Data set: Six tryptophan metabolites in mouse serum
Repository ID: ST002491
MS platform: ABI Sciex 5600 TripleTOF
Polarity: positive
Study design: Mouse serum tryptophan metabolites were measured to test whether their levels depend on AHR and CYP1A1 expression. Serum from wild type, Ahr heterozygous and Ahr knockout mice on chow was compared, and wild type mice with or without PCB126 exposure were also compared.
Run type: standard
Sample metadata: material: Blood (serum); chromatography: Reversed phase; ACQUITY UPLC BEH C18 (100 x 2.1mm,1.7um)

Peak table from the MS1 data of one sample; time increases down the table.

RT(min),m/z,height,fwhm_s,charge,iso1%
7.94,191.0687,1.3e2,23,-,-
7.94,160.9618,1.1e2,16,-,-
7.94,141.0703,1.1e2,83,-,-
7.94,197.1171,7.0e1,23,-,-
7.94,109.9427,6.8e1,28,-,-
7.94,123.0956,5.6e1,16,-,-
7.94,121.0642,5.5e1,47,-,-
7.94,183.9609,5.2e1,21,-,-
7.94,209.1149,4.4e1,18,-,-
7.99,186.2215,6.6e2,10,1,21
7.99,151.1116,8.6e1,21,-,-
8.03,169.1220,6.4e1,28,-,-
8.03,256.0779,6.2e1,26,-,-
8.03,218.9293,3.6e1,31,-,-
8.03,107.0851,3.3e1,26,-,-
8.03,79.9961,2.8e1,28,-,-
8.07,137.9624,1.1e2,18,-,-
8.07,281.1384,1.0e2,26,-,-
8.07,293.1403,1.0e2,21,-,-
8.07,191.9360,7.6e1,31,-,-
8.07,177.0557,5.1e1,23,-,-
8.07,73.9436,4.9e1,26,-,-
8.07,52.0053,3.8e1,26,-,-
8.12,233.0788,2.7e2,10,-,-
8.12,311.1441,7.7e1,13,-,-
8.12,327.0788,7.4e1,39,-,-
8.12,226.9527,6.4e1,57,-,-
8.12,178.1229,6.0e1,28,-,-
8.12,61.0072,4.8e1,21,-,-
8.12,339.1429,4.0e1,21,-,-
8.16,229.1408,1.1e2,21,-,-
8.16,277.1432,5.7e1,26,-,-
8.16,210.9413,5.3e1,16,-,-
8.16,153.1287,4.2e1,34,-,-
8.16,223.1303,4.1e1,26,-,-
8.16,271.1522,3.9e1,23,-,-
8.20,336.1281,1.7e2,47,-,-
8.20,437.2333,1.1e2,23,-,-
8.20,337.1281,9.4e1,21,-,-
8.20,309.1308,9.4e1,23,-,-
